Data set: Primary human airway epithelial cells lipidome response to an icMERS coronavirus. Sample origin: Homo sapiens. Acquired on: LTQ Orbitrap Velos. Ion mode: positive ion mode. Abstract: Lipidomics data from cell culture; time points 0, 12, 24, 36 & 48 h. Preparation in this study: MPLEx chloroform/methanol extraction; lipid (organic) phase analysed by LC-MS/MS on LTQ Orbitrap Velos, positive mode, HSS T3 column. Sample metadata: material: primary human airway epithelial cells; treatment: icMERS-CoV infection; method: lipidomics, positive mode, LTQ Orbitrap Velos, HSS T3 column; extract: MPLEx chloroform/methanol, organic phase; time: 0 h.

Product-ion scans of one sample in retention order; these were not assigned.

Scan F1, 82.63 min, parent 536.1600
n	ProductMz	intensity
1	281.0373	27
2	476.9432	5
3	503.1514	42
4	517.6838	5
5	519.1389	100

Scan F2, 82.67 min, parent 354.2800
n	ProductMz	intensity
1	103.0294	100
2	118.1005	49
3	175.0580	67
4	337.2435	33

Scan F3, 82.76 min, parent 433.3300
n	ProductMz	intensity
1	98.9840	100
2	149.0231	12
3	154.1196	8
4	208.9522	15
5	210.9495	19
6	320.9172	5

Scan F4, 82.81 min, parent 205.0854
n	ProductMz	intensity
1	94.0394	6
2	95.0865	6
3	121.0953	5
4	135.0258	11
5	145.0936	4
6	146.9619	16
7	149.0617	100
8	162.1853	5
9	163.0724	92
10	164.0197	28
11	169.1169	7
12	177.0868	12
13	187.0284	76
14	187.9658	19

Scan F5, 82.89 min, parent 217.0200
n	ProductMz	intensity
1	155.1821	5
2	157.0971	100
3	158.0267	19
4	159.0215	11
5	173.1341	13
6	174.1195	5
7	175.0674	5
8	176.1183	20
9	198.1364	12
10	199.2025	31
11	200.2563	11

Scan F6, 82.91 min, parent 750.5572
n	ProductMz	intensity
1	386.8600	22
2	390.3146	32
3	523.4712	16
4	610.4516	20
5	626.8716	17
6	627.6579	20
7	652.7855	17
8	665.4890	31
9	691.4116	22
10	692.5452	28
11	707.6278	80
12	719.9462	15
13	732.6119	100
14	733.6619	23

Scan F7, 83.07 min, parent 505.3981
n	ProductMz	intensity
1	283.1129	10
2	343.3226	10
3	374.1618	12
4	417.3263	11
5	420.1698	16
6	421.0693	23
7	431.3069	10
8	445.3925	28
9	447.3767	24
10	463.2726	11
11	470.4194	13
12	487.4398	100
13	488.4074	23
14	497.0670	32

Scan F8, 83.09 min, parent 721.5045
n	ProductMz	intensity
1	184.1044	25
2	465.4376	19
3	574.7218	32
4	595.5619	41
5	597.7094	25
6	606.6918	17
7	617.3528	28
8	636.5751	29
9	639.4602	22
10	661.6472	40
11	663.4362	39
12	702.8149	59
13	703.6941	69
14	704.6812	100

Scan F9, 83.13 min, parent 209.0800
n	ProductMz	intensity
1	149.0178	71
2	151.0971	7
3	152.1398	17
4	166.9650	45
5	191.0955	100

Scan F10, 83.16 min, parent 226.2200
n	ProductMz	intensity
1	124.1595	8
2	150.1377	19
3	153.1523	13
4	154.0747	10
5	166.0216	100
6	167.1192	76
7	168.1454	25
8	169.0784	8
9	182.1485	9
10	183.1372	9
11	184.0748	23
12	184.9776	20
13	208.1663	94
14	209.2203	37

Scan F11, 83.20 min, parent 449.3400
n	ProductMz	intensity
1	290.2934	12
2	291.1675	23
3	308.2014	12
4	357.9995	8
5	363.9983	15
6	389.3315	23
7	391.2923	24
8	392.1719	10
9	405.1973	14
10	407.3141	7
11	431.3764	100
12	432.3006	31
13	433.3028	9
14	440.8277	8

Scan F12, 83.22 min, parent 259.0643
n	ProductMz	intensity
1	151.1084	15
2	159.1368	12
3	162.1359	100
4	185.1069	61
5	198.2234	28
6	199.2307	67
7	200.1599	28
8	203.1971	10
9	217.1767	51
10	223.1501	16
11	231.2177	14
12	240.2643	20
13	241.2621	86
14	242.1208	15

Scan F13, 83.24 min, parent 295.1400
n	ProductMz	intensity
1	178.1683	6
2	179.1115	6
3	195.1840	12
4	196.2090	26
5	207.1870	10
6	220.1131	8
7	221.1996	9
8	235.2049	15
9	237.0356	6
10	238.2427	100
11	249.3107	10
12	267.2303	6
13	277.2350	85
14	278.3087	43

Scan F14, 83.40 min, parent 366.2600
n	ProductMz	intensity
1	154.1599	17
2	156.2022	13
3	277.2564	13
4	294.3640	12
5	304.0681	17
6	306.1172	46
7	306.9846	11
8	308.2895	14
9	309.1197	15
10	310.2272	10
11	317.3712	10
12	330.3641	12
13	348.3312	100
14	349.2639	63

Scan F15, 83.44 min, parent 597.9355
n	ProductMz	intensity
1	362.9879	13
2	428.1234	13
3	513.0192	36
4	537.0009	28
5	538.1091	50
6	539.3921	45
7	540.5351	15
8	543.8510	18
9	550.4166	13
10	562.0715	17
11	568.1331	15
12	579.7708	54
13	580.6072	67
14	581.5290	100

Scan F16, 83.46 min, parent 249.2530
n	ProductMz	intensity
1	118.1225	36
2	132.1380	100

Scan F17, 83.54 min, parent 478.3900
n	ProductMz	intensity
1	263.9001	16
2	281.9114	10
3	304.9040	17
4	322.9141	40
5	359.8385	6
6	360.8380	55
7	418.8542	13
8	419.8515	100

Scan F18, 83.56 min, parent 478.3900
n	ProductMz	intensity
1	361.1396	13
2	393.1522	32
3	393.9900	17
4	418.3657	37
5	419.3030	36
6	420.2081	29
7	421.1458	14
8	435.3777	16
9	437.2967	11
10	459.5416	14
11	460.4588	100
12	461.4106	69
13	462.4644	11
14	470.0409	12

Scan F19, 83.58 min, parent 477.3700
n	ProductMz	intensity
1	319.3181	10
2	391.8108	13
3	403.2010	14
4	417.1966	30
5	418.0406	16
6	419.2010	55
7	420.2769	14
8	421.4380	13
9	433.2817	15
10	434.2760	14
11	435.1841	11
12	436.2859	13
13	458.8606	34
14	460.3456	100

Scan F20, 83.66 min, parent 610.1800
n	ProductMz	intensity
1	149.0446	16
2	167.0549	6
3	221.0839	23
4	239.0946	17
5	281.0505	11
6	285.0089	28
7	297.3339	6
8	299.0611	22
9	353.3969	6
10	355.0692	100
11	400.9840	9
12	415.0353	10
13	418.9940	10
14	591.6620	8

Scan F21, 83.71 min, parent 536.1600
n	ProductMz	intensity
1	149.0446	40
2	167.0551	15
3	221.0840	9
4	223.0628	8
5	281.0505	55
6	299.0611	100
7	320.9186	9
8	344.9759	14
9	359.0273	15
10	415.0356	50
11	417.8562	27
12	451.8618	9
13	476.7574	10
14	476.8692	57

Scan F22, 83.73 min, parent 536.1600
n	ProductMz	intensity
1	281.0378	23
2	503.1493	39
3	519.1463	100

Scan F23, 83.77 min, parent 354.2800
n	ProductMz	intensity
1	103.0803	100
2	118.1026	50
3	175.0955	55
4	337.2874	30

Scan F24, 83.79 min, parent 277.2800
n	ProductMz	intensity
1	132.1144	34
2	146.1202	100
3	259.1595	10

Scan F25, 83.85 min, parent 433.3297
n	ProductMz	intensity
1	127.1720	43
2	141.1559	48
3	154.1269	12
4	275.1473	80
5	289.1694	74
6	293.2118	22
7	307.2381	19
8	320.9210	70
9	323.0246	64
10	345.2094	12
11	373.2470	17
12	375.1868	47
13	415.3407	100
14	416.3005	60

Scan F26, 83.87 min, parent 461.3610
n	ProductMz	intensity
1	99.1049	33
2	141.0425	43
3	155.1758	42
4	289.1485	100
5	303.1861	70
6	307.2307	49
7	311.7931	17
8	321.2914	23
9	376.2005	26
10	377.1939	22
11	401.4100	33
12	403.2047	59
13	443.4333	78
14	444.3432	38

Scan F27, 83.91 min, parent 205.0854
n	ProductMz	intensity
1	104.0714	15
2	120.9904	5
3	123.0546	4
4	146.0954	8
5	148.1673	8
6	149.1529	76
7	161.1887	5
8	163.0255	100
9	163.9409	24
10	177.2279	9
11	187.0770	41
12	188.0836	23

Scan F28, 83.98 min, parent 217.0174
n	ProductMz	intensity
1	114.0328	5
2	115.1564	7
3	155.1113	9
4	157.1548	100
5	158.0868	26
6	158.9301	5
7	173.1299	12
8	175.1536	13
9	176.1260	24
10	198.2285	5
11	200.2107	8

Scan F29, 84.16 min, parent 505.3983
n	ProductMz	intensity
1	283.1031	18
2	343.2335	13
3	379.3245	9
4	385.2794	10
5	411.2626	7
6	420.1121	13
7	445.2159	40
8	446.1247	15
9	447.2167	36
10	463.3696	10
11	477.4247	7
12	487.4010	100
13	488.2213	17
14	496.9030	35

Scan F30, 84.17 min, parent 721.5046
n	ProductMz	intensity
1	98.0443	7
2	184.0729	100
3	191.8809	6
4	245.9891	6
5	439.6686	7
6	469.1920	11
7	507.3715	8
8	595.3363	13

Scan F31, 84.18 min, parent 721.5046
n	ProductMz	intensity
1	537.5862	18
2	595.4767	85
3	606.6272	29
4	636.4535	22
5	637.0874	22
6	660.8441	25
7	661.6714	39
8	662.4017	23
9	663.3856	27
10	677.5717	16
11	679.5006	23
12	702.8541	45
13	703.7372	100
14	704.6677	51

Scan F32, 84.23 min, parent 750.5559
n	ProductMz	intensity
1	387.1911	40
2	390.3306	31
3	609.3372	20
4	626.7192	19
5	653.5905	17
6	662.6152	18
7	665.5173	59
8	690.6780	30
9	691.5040	30
10	692.5856	19
11	707.7003	69
12	721.3733	19
13	731.9357	28
14	732.7714	100

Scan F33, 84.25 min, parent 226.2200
n	ProductMz	intensity
1	100.1161	23
2	125.1650	6
3	139.1385	7
4	140.1255	11
5	141.1684	13
6	150.1707	13
7	152.1889	9
8	166.0971	61
9	167.1337	100
10	182.2322	7
11	184.1797	19
12	185.0595	15
13	208.2240	98
14	209.1855	29

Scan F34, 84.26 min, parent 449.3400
n	ProductMz	intensity
1	93.9394	44
2	100.8692	42
3	103.0933	43
4	109.1018	60
5	123.1166	100
6	133.9743	50
7	149.0229	94
8	198.9277	49
9	318.8498	44

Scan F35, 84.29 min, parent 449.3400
n	ProductMz	intensity
1	289.3441	14
2	290.3497	42
3	291.2779	25
4	308.2876	16
5	309.2647	32
6	319.2988	14
7	346.9654	13
8	349.2879	14
9	389.3126	52
10	391.3203	50
11	405.3372	14
12	431.4529	100
13	433.2926	29
14	440.9241	16

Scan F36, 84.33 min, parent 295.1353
n	ProductMz	intensity
1	140.1271	26
2	180.1678	27
3	181.1504	22
4	182.1284	14
5	183.1713	13
6	196.2105	33
7	198.1970	8
8	209.2106	8
9	235.1248	16
10	237.2119	14
11	238.1981	100
12	259.2736	10
13	277.1999	92
14	278.2399	39

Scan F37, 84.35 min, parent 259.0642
n	ProductMz	intensity
1	129.1225	11
2	162.1068	100
3	185.0719	64
4	199.2406	51
5	200.1807	24
6	201.0965	16
7	202.0779	21
8	214.1432	9
9	215.1569	10
10	217.1655	35
11	231.2029	23
12	240.2406	17
13	241.2284	47
14	242.1886	15

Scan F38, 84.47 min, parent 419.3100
n	ProductMz	intensity
1	149.0229	45
2	360.8379	100

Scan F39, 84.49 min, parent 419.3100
n	ProductMz	intensity
1	71.0537	6
2	85.0854	14
3	127.0893	56
4	149.0138	16
5	275.0603	100
6	293.2482	30
7	359.1276	7
8	361.1436	6
9	401.3929	15
10	402.3133	6

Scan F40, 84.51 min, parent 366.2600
n	ProductMz	intensity
1	154.1061	16
2	249.2977	6
3	253.2475	7
4	262.3291	6
5	279.1766	6
6	281.2185	13
7	306.1752	35
8	308.2674	22
9	309.0686	17
10	323.8299	10
11	331.3049	9
12	336.8473	6
13	348.1871	100
14	349.2014	39

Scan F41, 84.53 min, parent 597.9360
n	ProductMz	intensity
1	478.1071	18
2	513.0513	46
3	524.0498	17
4	537.0222	30
5	537.8475	22
6	538.5766	26
7	553.3416	17
8	555.4475	19
9	562.6495	24
10	563.5717	22
11	579.6193	100
12	580.6153	83
13	581.5538	70
14	587.4561	12

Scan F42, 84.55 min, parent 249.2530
n	ProductMz	intensity
1	118.1224	35
2	132.1380	100

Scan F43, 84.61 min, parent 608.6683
n	ProductMz	intensity
1	296.3700	15
2	550.8814	6
3	552.3276	18
4	590.8138	100
5	591.7816	51

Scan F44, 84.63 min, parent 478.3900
n	ProductMz	intensity
1	263.9005	15
2	281.9111	7
3	304.9035	20
4	322.9139	34
5	359.8436	6
6	360.8377	53
7	418.8544	12
8	419.8515	100

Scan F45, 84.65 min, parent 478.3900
n	ProductMz	intensity
1	337.3609	12
2	347.2984	15
3	360.8969	22
4	393.1671	33
5	415.2843	12
6	418.2038	44
7	419.2981	21
8	420.2868	18
9	421.1742	26
10	433.6609	17
11	443.4243	26
12	460.4532	63
13	461.4175	100
14	462.4236	18

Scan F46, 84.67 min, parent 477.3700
n	ProductMz	intensity
1	361.3588	7
2	392.1576	10
3	393.2079	8
4	403.2908	9
5	417.1630	22
6	418.3318	25
7	419.2646	37
8	421.3253	7
9	433.4143	8
10	436.1149	9
11	441.4416	12
12	458.7749	14
13	459.4947	100
14	460.3984	43

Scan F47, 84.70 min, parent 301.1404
n	ProductMz	intensity
1	154.1833	26
2	155.1431	25
3	171.0859	20
4	181.0022	28
5	212.0633	29
6	215.1884	27
7	240.2755	86
8	241.0969	50
9	243.1525	21
10	245.2119	75
11	255.3037	59
12	259.2036	55
13	270.7045	21
14	283.2101	100

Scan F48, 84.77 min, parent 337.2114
n	ProductMz	intensity
1	178.9799	15
2	239.1246	6
3	252.0406	6
4	264.2779	5
5	277.2609	21
6	278.1726	6
7	279.2010	20
8	280.2620	12
9	291.2195	8
10	293.2761	6
11	295.2855	6
12	301.3050	9
13	319.2856	100
14	320.2761	12

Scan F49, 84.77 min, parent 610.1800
n	ProductMz	intensity
1	149.0446	42
2	167.0551	19
3	221.0839	49
4	239.0945	30
5	281.0508	23
6	285.0090	100
7	296.3305	36
8	297.3337	36
9	299.0610	43
10	352.3927	23
11	353.3963	38
12	355.0691	89
13	418.9942	20
14	591.6617	35

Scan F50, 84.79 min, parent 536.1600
n	ProductMz	intensity
1	149.0446	42
2	167.0552	17
3	221.0842	11
4	223.0633	10
5	281.0505	55
6	299.0611	100
7	320.9184	11
8	344.9757	15
9	359.0278	18
10	415.0358	53
11	417.8562	32
12	451.8625	8
13	476.7580	13
14	476.8691	62

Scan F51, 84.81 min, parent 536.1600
n	ProductMz	intensity
1	281.0668	19
2	476.8938	4
3	503.1911	39
4	519.1509	100

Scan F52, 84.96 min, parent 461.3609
n	ProductMz	intensity
1	85.1041	22
2	141.0905	52
3	149.1043	13
4	289.1774	100
5	303.2041	71
6	307.2885	35
7	321.3408	29
8	373.3827	11
9	376.0748	18
10	401.1071	27
11	403.3428	41
12	443.3939	86
13	444.3978	23
14	453.2148	22

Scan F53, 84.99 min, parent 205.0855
n	ProductMz	intensity
1	83.0273	9
2	104.1380	35
3	104.9900	12
4	109.1297	7
5	146.9606	19
6	148.1657	6
7	149.1060	100
8	162.0275	7
9	163.0213	81
10	164.0049	48
11	169.1262	5
12	177.1366	13
13	188.2336	16
14	200.1531	6

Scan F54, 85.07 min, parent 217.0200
n	ProductMz	intensity
1	115.1285	8
2	155.2041	11
3	157.1112	100
4	158.0777	36
5	160.0665	5
6	173.1360	15
7	176.1139	30
8	199.1609	48
9	200.2224	9

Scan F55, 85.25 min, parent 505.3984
n	ProductMz	intensity
1	283.1595	12
2	393.3506	11
3	417.1645	12
4	420.1790	13
5	420.9630	13
6	445.3387	28
7	447.2069	15
8	448.3811	14
9	462.5528	9
10	463.4932	10
11	469.4715	19
12	487.4651	100
13	488.3706	25
14	497.1518	24

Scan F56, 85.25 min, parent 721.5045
n	ProductMz	intensity
1	121.1000	6
2	127.9407	5
3	149.0168	7
4	174.1273	6
5	184.0727	100
6	185.0752	9
7	197.1335	7
8	261.2442	5
9	409.4913	6
10	411.1255	6
11	469.1910	9
12	595.3344	8
13	623.3938	7
14	711.6768	5

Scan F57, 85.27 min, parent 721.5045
n	ProductMz	intensity
1	537.7240	34
2	575.5325	34
3	595.5475	96
4	606.7844	26
5	635.9839	29
6	636.9803	28
7	661.0349	24
8	661.7147	49
9	662.5988	25
10	677.5175	25
11	679.6610	25
12	702.9047	65
13	703.7371	100
14	704.6702	29

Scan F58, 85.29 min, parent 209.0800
n	ProductMz	intensity
1	123.0946	5
2	148.9931	93
3	152.0978	11
4	153.1204	4
5	166.9667	51
6	191.0395	100

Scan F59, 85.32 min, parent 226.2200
n	ProductMz	intensity
1	94.1099	5
2	124.1355	9
3	125.1109	4
4	125.8756	5
5	138.1597	7
6	141.1487	4
7	154.1690	10
8	166.0703	78
9	167.2003	100
10	182.2332	8
11	184.2314	28
12	185.0385	14
13	194.1421	5
14	208.2028	92

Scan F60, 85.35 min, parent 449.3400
n	ProductMz	intensity
1	106.9069	71
2	127.8629	68
3	137.9996	100
4	183.0222	61
5	189.0795	63
6	339.7856	64
7	402.2551	73
8	406.2554	85
9	440.4201	58

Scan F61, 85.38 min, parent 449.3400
n	ProductMz	intensity
1	290.2659	25
2	291.2690	41
3	364.1422	12
4	367.1661	14
5	375.4562	14
6	389.2243	36
7	390.3126	12
8	391.3253	46
9	393.3993	11
10	403.3942	17
11	431.4690	100
12	432.3635	16
13	433.3246	30
14	440.3286	17

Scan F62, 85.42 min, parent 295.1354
n	ProductMz	intensity
1	138.1585	9
2	139.1231	11
3	179.1764	17
4	181.2036	25
5	183.1522	8
6	193.1468	7
7	195.1659	9
8	196.2082	28
9	223.2348	8
10	235.2859	17
11	237.2080	13
12	238.2237	100
13	252.2682	7
14	278.2787	42

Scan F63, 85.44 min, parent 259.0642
n	ProductMz	intensity
1	141.1346	10
2	157.0235	16
3	162.1114	53
4	184.2366	12
5	185.2042	55
6	198.1786	39
7	200.1487	31
8	201.1087	12
9	203.2602	17
10	217.1935	53
11	230.2172	22
12	240.2283	25
13	241.2313	100
14	242.1483	19

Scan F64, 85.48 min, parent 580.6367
n	ProductMz	intensity
1	296.3487	16
2	301.1959	12
3	302.1926	15
4	353.3755	7
5	449.4266	6
6	495.4232	8
7	496.3018	6
8	520.5280	16
9	521.4868	9
10	522.4362	9
11	544.4427	5
12	562.6649	100
13	563.6913	99
14	571.7292	15

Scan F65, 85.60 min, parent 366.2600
n	ProductMz	intensity
1	132.1336	25
2	154.0532	31
3	235.1238	24
4	268.2390	19
5	306.2502	59
6	307.1582	27
7	308.2107	23
8	320.1446	19
9	323.2263	25
10	325.0947	18
11	338.3491	16
12	348.3446	100
13	349.2908	90
14	356.7636	18

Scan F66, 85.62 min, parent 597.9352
n	ProductMz	intensity
1	311.2986	15
2	512.1468	11
3	513.1718	35
4	537.6418	50
5	538.6896	15
6	539.3792	42
7	553.3407	15
8	554.4418	18
9	555.6029	15
10	561.3895	17
11	562.4186	12
12	579.5423	69
13	580.5576	53
14	581.4478	100

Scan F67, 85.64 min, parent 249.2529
n	ProductMz	intensity
1	118.1225	37
2	132.1380	100

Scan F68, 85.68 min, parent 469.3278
n	ProductMz	intensity
1	139.1071	9
2	297.1494	8
3	329.2139	42
4	385.2729	14
5	387.2288	9
6	409.3828	52
7	410.3471	16
8	411.2953	15
9	427.4508	16
10	450.4652	12
11	451.4341	100
12	452.3907	36
13	453.1518	7
14	460.8622	13

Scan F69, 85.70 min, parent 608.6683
n	ProductMz	intensity
1	296.3448	21
2	352.4217	25
3	548.3132	5
4	552.4637	12
5	590.7880	100
6	591.7114	56

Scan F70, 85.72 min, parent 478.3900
n	ProductMz	intensity
1	167.9918	5
2	263.9003	18
3	281.9114	10
4	304.9038	16
5	322.9139	37
6	359.8411	5
7	360.8384	56
8	418.8556	14
9	419.8515	100

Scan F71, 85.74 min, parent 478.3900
n	ProductMz	intensity
1	223.1328	9
2	347.3324	8
3	361.1970	8
4	393.2947	22
5	394.0871	8
6	396.2577	11
7	418.1455	35
8	419.1041	16
9	420.1702	30
10	436.3895	9
11	437.2903	11
12	448.4431	9
13	460.2696	100
14	461.4279	77

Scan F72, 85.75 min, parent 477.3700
n	ProductMz	intensity
1	123.1173	12
2	160.8072	5
3	197.0816	6
4	289.7472	7
5	320.9177	14
6	322.9143	7
7	358.8418	27
8	359.8432	8
9	417.8558	100
10	418.8549	56
11	419.8501	28
12	420.7705	9

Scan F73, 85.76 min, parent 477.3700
n	ProductMz	intensity
1	269.2230	10
2	329.2549	12
3	345.3372	9
4	371.1293	14
5	392.2130	15
6	403.2469	13
7	417.2354	18
8	418.4884	23
9	419.2614	25
10	433.2235	14
11	441.4877	14
12	459.4106	92
13	460.4285	100
14	468.8275	24

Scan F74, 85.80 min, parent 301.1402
n	ProductMz	intensity
1	199.1110	24
2	203.0479	9
3	209.1220	7
4	213.1738	11
5	226.1438	9
6	227.2689	8
7	241.1849	10
8	242.2057	24
9	244.2769	11
10	245.1031	7
11	255.2252	19
12	257.1928	18
13	259.0839	22
14	283.2144	100

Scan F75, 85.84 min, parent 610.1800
n	ProductMz	intensity
1	149.0446	16
2	167.0551	6
3	221.0841	24
4	239.0947	17
5	281.0506	12
6	285.0090	30
7	297.3339	4
8	299.0611	20
9	344.9761	6
10	355.0693	100
11	400.9839	9
12	415.0355	9
13	418.9939	9
14	591.6613	7

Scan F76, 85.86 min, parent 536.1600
n	ProductMz	intensity
1	149.0446	53
2	167.0551	22
3	221.0840	11
4	223.0631	10
5	281.0505	55
6	299.0611	100
7	320.9185	17
8	322.9143	9
9	344.9756	29
10	358.8428	14
11	359.0277	15
12	415.0355	29
13	417.8561	53
14	476.8691	29

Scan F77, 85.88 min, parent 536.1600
n	ProductMz	intensity
1	281.0485	22
2	475.9404	6
3	476.9633	7
4	503.1957	37
5	517.8083	5
6	519.1666	100

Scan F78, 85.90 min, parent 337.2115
n	ProductMz	intensity
1	179.0028	16
2	223.1228	5
3	225.1722	5
4	237.2938	5
5	238.2076	6
6	252.1206	5
7	277.2432	29
8	279.2134	21
9	280.1120	12
10	281.1830	8
11	294.2204	5
12	295.1186	10
13	319.2373	100
14	320.2539	16

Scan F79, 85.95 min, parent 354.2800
n	ProductMz	intensity
1	103.0644	100
2	118.1322	53
3	175.1209	60
4	337.2875	33

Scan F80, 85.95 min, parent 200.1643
n	ProductMz	intensity
1	97.0761	8
2	116.1071	8
3	139.1227	100
4	140.1260	59

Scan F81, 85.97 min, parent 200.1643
n	ProductMz	intensity
1	139.0858	12
2	140.0742	30
3	158.0746	100
4	182.1766	5

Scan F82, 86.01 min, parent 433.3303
n	ProductMz	intensity
1	98.9841	100
2	149.0229	10
3	208.9532	6
4	210.9503	7

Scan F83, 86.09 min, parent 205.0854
n	ProductMz	intensity
1	113.0810	5
2	116.1450	4
3	118.9937	6
4	121.0798	5
5	146.9432	21
6	149.1508	72
7	161.1385	6
8	162.1811	4
9	162.9718	100
10	163.9312	39
11	171.2013	4
12	187.0597	29
13	187.9794	29

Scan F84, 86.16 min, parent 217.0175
n	ProductMz	intensity
1	143.1386	9
2	155.1864	13
3	156.1822	4
4	157.1619	100
5	158.1525	17
6	175.2191	13
7	176.1541	31
8	200.1849	7

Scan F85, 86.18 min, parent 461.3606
n	ProductMz	intensity
1	85.0357	19
2	99.0530	37
3	141.1868	43
4	155.0775	42
5	289.1858	100
6	303.1499	74
7	321.2158	26
8	376.0285	35
9	387.3703	16
10	401.2928	18
11	402.7182	17
12	403.4456	35
13	443.3334	86
14	444.3448	28

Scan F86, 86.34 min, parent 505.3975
n	ProductMz	intensity
1	282.0964	8
2	283.0934	8
3	408.3505	9
4	420.2245	25
5	421.0512	12
6	445.3390	50
7	447.2970	31
8	449.0345	13
9	461.2744	11
10	470.3489	10
11	487.4643	100
12	488.4821	28
13	489.2072	13
14	496.4076	14

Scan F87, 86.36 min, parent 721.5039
n	ProductMz	intensity
1	184.1726	31
2	464.4218	26
3	477.4323	19
4	493.3439	19
5	595.5514	63
6	606.7379	19
7	633.1304	20
8	637.1395	29
9	661.5940	34
10	679.0266	29
11	685.6251	30
12	702.9028	47
13	703.7385	100
14	704.6115	64

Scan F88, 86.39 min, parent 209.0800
n	ProductMz	intensity
1	139.0411	4
2	149.0173	87
3	151.1729	6
4	152.0712	15
5	167.0057	49
6	181.2113	4
7	190.9811	100
8	191.9412	5

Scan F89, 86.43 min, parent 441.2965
n	ProductMz	intensity
1	129.0911	11
2	185.0399	19
3	269.2303	11
4	283.3329	12
5	313.3265	16
6	315.2795	44
7	327.2840	10
8	357.3300	25
9	381.2524	54
10	383.1928	20
11	399.4336	30
12	406.2661	10
13	423.2926	100
14	424.4706	30

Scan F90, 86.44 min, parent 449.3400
n	ProductMz	intensity
1	107.1449	39
2	109.1015	81
3	128.9846	42
4	131.8249	39
5	149.0231	85
6	179.0273	100
7	213.2713	39
8	223.7695	43
9	238.9357	42
10	280.0276	43
11	305.8296	40

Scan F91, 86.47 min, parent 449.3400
n	ProductMz	intensity
1	142.1826	22
2	290.2360	29
3	291.2621	43
4	309.3298	18
5	349.4247	12
6	389.2321	16
7	390.2602	14
8	391.4263	31
9	393.3312	13
10	407.3260	17
11	413.4250	11
12	431.3950	100
13	432.4856	26
14	433.2951	15
